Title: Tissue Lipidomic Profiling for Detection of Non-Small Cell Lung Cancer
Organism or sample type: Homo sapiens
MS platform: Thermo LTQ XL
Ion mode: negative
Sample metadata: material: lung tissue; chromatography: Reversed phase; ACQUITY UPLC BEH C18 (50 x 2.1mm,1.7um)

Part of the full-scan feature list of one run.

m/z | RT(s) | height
920.6450 | 679 | 7.7e4
805.6427 | 680 | 1.4e5
862.5564 | 680 | 5.0e4
112.9883 | 681 | 5.6e4
191.1070 | 682 | 1.0e5
846.6036 | 682 | 7.9e4
860.6032 | 682 | 4.7e4
1093.6655 | 684 | 4.7e4
180.9723 | 686 | 5.7e4
826.6431 | 686 | 5.6e4
237.0414 | 686 | 4.9e4
847.6077 | 686 | 4.6e4
740.5615 | 687 | 4.7e4
791.6012 | 688 | 1.3e5
638.5740 | 688 | 1.0e5
828.5896 | 688 | 7.3e4
706.5593 | 688 | 5.8e4
1042.6465 | 688 | 5.0e4
214.0617 | 688 | 4.7e4
867.5962 | 689 | 7.4e4
655.5643 | 689 | 5.9e4
755.5799 | 691 | 1.0e5
190.0614 | 691 | 5.2e4
678.5272 | 692 | 7.6e4
136.8620 | 692 | 7.0e4
639.5774 | 692 | 5.0e4
857.6761 | 693 | 4.6e5
959.5270 | 693 | 2.6e5
175.0251 | 693 | 5.0e4
716.5585 | 693 | 5.0e4
802.5752 | 694 | 1.5e5
818.6503 | 696 | 3.2e5
875.6871 | 696 | 1.9e5
877.6937 | 696 | 5.2e4
866.5925 | 698 | 1.4e5
892.6107 | 698 | 9.1e4
961.6595 | 698 | 5.5e4
164.0344 | 698 | 4.6e4
624.5581 | 699 | 1.7e5
820.6106 | 699 | 7.9e4
148.0141 | 699 | 5.0e4
226.9780 | 699 | 4.9e4
1120.6933 | 700 | 1.6e5
641.5482 | 700 | 1.2e5
876.6907 | 700 | 1.1e5
797.5901 | 700 | 6.2e4
225.0776 | 700 | 5.4e4
868.6082 | 701 | 2.7e5
692.5456 | 701 | 1.4e5
960.6560 | 701 | 9.2e4
211.0255 | 701 | 5.1e4
423.3273 | 701 | 4.7e4
816.6132 | 702 | 9.0e4
294.1791 | 702 | 7.6e4
117.0195 | 704 | 7.1e4
782.5949 | 704 | 6.2e4
195.0501 | 704 | 5.3e4
893.6161 | 705 | 7.0e4
879.5044 | 705 | 5.5e4
117.0445 | 705 | 4.8e4
762.5659 | 705 | 4.6e4
869.6813 | 706 | 1.4e5
846.6258 | 707 | 1.2e5
878.5001 | 707 | 7.5e4
173.0712 | 707 | 4.8e4
882.6219 | 707 | 4.7e4
200.0822 | 709 | 4.6e4
693.5794 | 711 | 1.4e5
776.6020 | 711 | 1.0e5
725.6054 | 711 | 6.7e4
139.0501 | 711 | 5.7e4
676.5897 | 712 | 1.9e5
174.0664 | 713 | 9.7e4
870.6836 | 713 | 8.7e4
117.0194 | 713 | 7.4e4
666.5607 | 713 | 6.5e4
708.6157 | 713 | 5.2e4
192.0306 | 713 | 4.7e4
195.0669 | 714 | 1.2e5
201.0773 | 714 | 6.5e4
667.5638 | 714 | 6.4e4
250.1448 | 714 | 4.7e4
168.9884 | 714 | 4.6e4
213.0775 | 715 | 5.1e4
193.0346 | 715 | 4.9e4
131.0701 | 715 | 4.7e4
910.6559 | 716 | 1.1e5
718.5637 | 716 | 5.7e4
116.9272 | 716 | 5.0e4
135.0552 | 718 | 1.0e5
650.5739 | 719 | 8.8e4
220.0623 | 719 | 7.0e4
860.6013 | 719 | 5.0e4
303.2332 | 719 | 5.0e4
894.6612 | 720 | 1.9e5
873.6744 | 720 | 9.6e4
722.5548 | 720 | 7.0e4
888.6795 | 725 | 1.1e5
117.0194 | 725 | 7.1e4
151.0502 | 725 | 5.5e4
819.6311 | 726 | 9.2e4
236.0574 | 727 | 6.3e4
208.0510 | 727 | 5.0e4
725.5012 | 727 | 4.9e4
222.0779 | 727 | 4.7e4
657.5133 | 728 | 8.6e4
158.0713 | 728 | 8.4e4
173.0811 | 728 | 8.0e4
905.6694 | 728 | 6.1e4
1123.7122 | 728 | 5.8e4
215.0568 | 728 | 5.6e4
248.0288 | 728 | 4.7e4
226.8009 | 730 | 5.2e5
132.8666 | 730 | 3.8e5
113.9876 | 730 | 2.4e5
163.9072 | 730 | 2.0e5
868.6458 | 730 | 1.7e5
818.6296 | 730 | 1.7e5
165.9051 | 730 | 1.4e5
228.7983 | 730 | 1.1e5
170.0714 | 730 | 8.3e4
185.0348 | 730 | 6.2e4
292.0553 | 730 | 5.5e4
148.0505 | 731 | 2.6e5
301.0850 | 731 | 9.5e4
380.0861 | 731 | 8.5e4
165.0296 | 731 | 4.7e4
160.0506 | 732 | 2.0e5
373.1414 | 732 | 9.4e4
211.0620 | 732 | 7.6e4
208.0622 | 732 | 6.4e4
115.0288 | 732 | 5.5e4
175.0252 | 732 | 5.4e4
236.0286 | 732 | 5.0e4
145.0396 | 733 | 1.3e5
120.0190 | 733 | 1.2e5
406.1092 | 733 | 1.1e5
149.0345 | 733 | 1.0e5
706.6008 | 733 | 7.8e4
117.0194 | 733 | 7.7e4
209.0662 | 733 | 5.9e4
275.0691 | 733 | 5.1e4
204.9564 | 733 | 4.9e4
442.1206 | 733 | 4.8e4
774.5880 | 734 | 1.2e5
1122.7083 | 734 | 9.1e4
124.0391 | 734 | 5.0e4
107.0237 | 735 | 4.3e5
372.1401 | 735 | 4.0e5
163.0251 | 735 | 2.4e5
171.0555 | 735 | 5.5e4
531.1740 | 737 | 2.4e5
723.5890 | 737 | 8.6e4
260.9832 | 737 | 7.1e4
145.0032 | 737 | 5.5e4
214.0617 | 737 | 4.8e4
145.0510 | 738 | 2.0e5
134.8935 | 738 | 6.6e4
847.6577 | 738 | 5.3e4
148.0142 | 738 | 5.1e4
203.0566 | 738 | 5.0e4
248.9603 | 739 | 3.4e5
142.0399 | 739 | 3.0e5
131.0353 | 739 | 2.3e5
147.0553 | 739 | 1.2e5
748.5705 | 739 | 9.8e4
869.6485 | 739 | 7.5e4
697.5748 | 739 | 6.9e4
185.0818 | 739 | 5.9e4
117.0195 | 739 | 5.8e4
157.0510 | 740 | 2.7e5
135.0188 | 740 | 1.6e5
162.0663 | 740 | 1.0e5
139.0137 | 740 | 6.8e4
141.0446 | 740 | 5.5e4
172.0144 | 740 | 5.0e4
680.5845 | 740 | 4.9e4
171.0667 | 741 | 1.5e5
180.9723 | 741 | 6.3e4
212.0572 | 741 | 5.6e4
225.0125 | 742 | 3.0e5
133.0395 | 742 | 2.5e5
920.6770 | 742 | 2.4e5
683.5290 | 742 | 6.4e4
180.0558 | 742 | 5.5e4
692.6204 | 742 | 4.6e4
703.5489 | 744 | 1.5e5
186.0665 | 744 | 1.0e5
169.0510 | 745 | 1.7e5
159.0553 | 745 | 8.9e4
156.0304 | 745 | 5.7e4
132.0555 | 746 | 2.0e5
183.0668 | 746 | 1.3e5
196.9098 | 746 | 9.5e4
530.1777 | 746 | 7.7e4
239.0572 | 746 | 6.3e4
275.0403 | 746 | 5.8e4
118.0285 | 746 | 5.8e4
596.5627 | 746 | 5.5e4
702.5454 | 747 | 3.4e5
794.6142 | 747 | 1.8e5
426.1257 | 747 | 1.8e5
188.0458 | 747 | 9.0e4
743.6164 | 747 | 7.8e4
173.0348 | 747 | 6.8e4
222.0780 | 747 | 4.7e4
172.0507 | 748 | 1.8e5
197.9625 | 748 | 9.5e4
750.5855 | 748 | 5.6e4
225.0777 | 748 | 5.6e4
241.0728 | 748 | 4.8e4
121.0394 | 749 | 4.9e5
1178.7807 | 749 | 2.4e5
118.0397 | 749 | 1.7e5
146.9648 | 749 | 9.8e4
176.0456 | 749 | 9.6e4
112.9884 | 749 | 7.5e4
232.9880 | 749 | 7.0e4
726.6269 | 749 | 6.2e4
198.0778 | 749 | 5.9e4
152.9771 | 749 | 4.7e4
156.0556 | 751 | 1.9e5
104.0240 | 751 | 9.6e4
317.0505 | 751 | 6.7e4
195.0243 | 751 | 4.8e4
199.0619 | 752 | 8.8e4
169.0861 | 752 | 5.3e4
148.0141 | 752 | 4.7e4
779.5788 | 753 | 3.7e5
456.1056 | 753 | 3.0e5
1179.7837 | 753 | 2.0e5
1070.6775 | 753 | 2.0e5
181.0511 | 753 | 1.8e5
159.0302 | 753 | 1.4e5
289.0555 | 753 | 8.9e4
175.0615 | 753 | 8.8e4
226.9781 | 753 | 8.1e4
278.0393 | 753 | 6.9e4
501.0922 | 755 | 7.3e4
870.6579 | 755 | 6.2e4
202.0615 | 755 | 5.6e4
532.1774 | 755 | 5.5e4
161.0710 | 755 | 5.0e4
134.0348 | 756 | 3.6e5
122.0347 | 756 | 2.3e5
796.5485 | 756 | 7.7e4
215.8373 | 756 | 7.5e4
769.6013 | 756 | 5.9e4
862.6559 | 756 | 5.7e4
210.0778 | 756 | 5.6e4
159.0667 | 757 | 1.5e5
187.0617 | 757 | 1.0e5
889.6758 | 757 | 8.1e4
154.0135 | 757 | 5.4e4
1033.7257 | 757 | 4.9e4
316.7393 | 759 | 4.5e5
119.0237 | 759 | 4.4e5
143.0353 | 759 | 1.7e5
120.0554 | 759 | 1.7e5
168.8353 | 759 | 7.3e4
175.0504 | 759 | 5.5e4
814.6427 | 759 | 5.0e4
130.0398 | 760 | 3.7e5
109.0394 | 760 | 3.4e5
318.7375 | 760 | 1.9e5
255.8438 | 760 | 1.3e5
872.6853 | 760 | 1.2e5
168.0558 | 760 | 1.0e5
758.5695 | 760 | 9.6e4
170.8323 | 760 | 8.4e4
823.6071 | 760 | 6.3e4
257.8420 | 760 | 6.1e4
172.8294 | 760 | 5.6e4
200.0822 | 760 | 5.5e4
204.0297 | 760 | 5.3e4
233.0465 | 760 | 4.6e4
144.0556 | 761 | 2.5e5
136.0504 | 761 | 1.8e5
185.0461 | 761 | 1.7e5
164.0455 | 761 | 8.4e4
797.5906 | 761 | 7.6e4
1032.7225 | 761 | 6.6e4
622.5788 | 762 | 3.7e5
768.5973 | 762 | 1.0e5
112.9811 | 762 | 9.7e4
117.0195 | 762 | 9.6e4
153.0295 | 762 | 6.2e4
961.0356 | 762 | 5.8e4
177.0185 | 762 | 4.9e4
234.0780 | 762 | 4.7e4
122.0428 | 762 | 4.6e4
469.0214 | 764 | 3.6e5
1152.7646 | 764 | 1.3e5
197.0824 | 764 | 5.6e4
210.0666 | 764 | 5.2e4
717.6010 | 764 | 5.1e4
299.9192 | 765 | 1.4e5
114.9885 | 765 | 5.3e4
180.8587 | 767 | 7.0e4
236.0285 | 767 | 5.1e4
106.0397 | 769 | 2.3e5
863.6590 | 769 | 6.9e4
690.5649 | 770 | 8.9e4
198.0665 | 771 | 6.7e4
173.0460 | 773 | 1.6e5
193.0345 | 773 | 5.2e4
914.6567 | 775 | 7.6e4
778.4658 | 775 | 6.6e4
112.9882 | 775 | 6.4e4
110.0234 | 775 | 6.1e4
896.6778 | 775 | 4.9e4
940.6753 | 776 | 7.3e4
117.0190 | 776 | 7.1e4
210.8835 | 776 | 5.5e4
756.5806 | 776 | 5.3e4
151.0390 | 776 | 4.7e4
547.1462 | 777 | 6.9e4
341.1253 | 779 | 5.6e5
117.0190 | 779 | 6.8e4
1183.2989 | 779 | 6.2e4
369.1211 | 779 | 5.6e4
705.5639 | 779 | 4.9e4
154.9726 | 779 | 4.6e4
266.0881 | 780 | 1.6e5
742.5969 | 783 | 1.1e5
192.0306 | 783 | 6.1e4
280.0926 | 783 | 5.6e4
281.1048 | 783 | 5.4e4
677.5457 | 783 | 4.9e4
861.5514 | 784 | 5.8e4
297.0691 | 785 | 6.9e4
683.5859 | 785 | 6.7e4
927.6727 | 785 | 6.0e4
227.0569 | 785 | 5.2e4
340.1299 | 786 | 1.5e5
735.5874 | 786 | 4.8e4
271.1036 | 788 | 9.9e4
1084.7144 | 788 | 6.6e4
131.0701 | 788 | 5.1e4
163.0390 | 788 | 4.8e4
962.6719 | 790 | 6.0e4
251.0351 | 790 | 5.5e4
960.6556 | 792 | 4.8e4
731.5801 | 793 | 2.9e5
144.9907 | 793 | 6.4e4
129.0545 | 793 | 6.3e4
1019.7363 | 793 | 5.9e4
938.6553 | 794 | 3.2e5
677.5874 | 794 | 7.5e4
149.0233 | 794 | 5.4e4
901.6565 | 794 | 5.3e4
221.1542 | 794 | 4.9e4
772.6408 | 795 | 1.7e5
808.5885 | 795 | 6.8e4
970.7198 | 795 | 5.0e4
729.6146 | 796 | 1.8e5
824.6630 | 796 | 1.2e5
704.5609 | 796 | 1.1e5
163.0027 | 796 | 7.0e4
313.2387 | 796 | 6.9e4
846.6037 | 796 | 6.7e4
887.6575 | 797 | 4.2e5
899.6482 | 797 | 3.1e5
698.9117 | 797 | 2.2e5
885.6993 | 797 | 1.7e5
936.6709 | 797 | 1.6e5
720.4809 | 797 | 1.6e5
193.0345 | 797 | 6.3e4
115.0387 | 797 | 5.5e4
166.0137 | 797 | 5.2e4
149.9934 | 797 | 5.0e4
129.0181 | 799 | 4.0e5
990.7111 | 799 | 4.0e5
754.5765 | 799 | 3.2e5
771.6365 | 799 | 3.0e5
910.6461 | 799 | 2.0e5
592.5673 | 799 | 1.3e5
133.0130 | 799 | 1.2e5
690.6673 | 799 | 1.0e5
734.6314 | 799 | 1.0e5
700.9087 | 799 | 8.0e4
473.2828 | 799 | 7.9e4
676.5890 | 799 | 7.5e4
716.5968 | 799 | 6.4e4
889.6669 | 799 | 6.4e4
829.6457 | 799 | 6.3e4
208.0258 | 799 | 5.2e4
481.3325 | 799 | 5.1e4
195.0501 | 799 | 5.1e4
834.6238 | 800 | 5.3e5
797.6527 | 800 | 3.9e5
746.4955 | 800 | 2.6e5
764.6060 | 800 | 2.5e5
645.6019 | 800 | 1.8e5
713.6055 | 800 | 1.5e5
339.2001 | 800 | 1.2e5
686.5858 | 800 | 1.2e5
688.5882 | 800 | 1.1e5
962.6826 | 800 | 9.7e4
822.6364 | 800 | 8.2e4
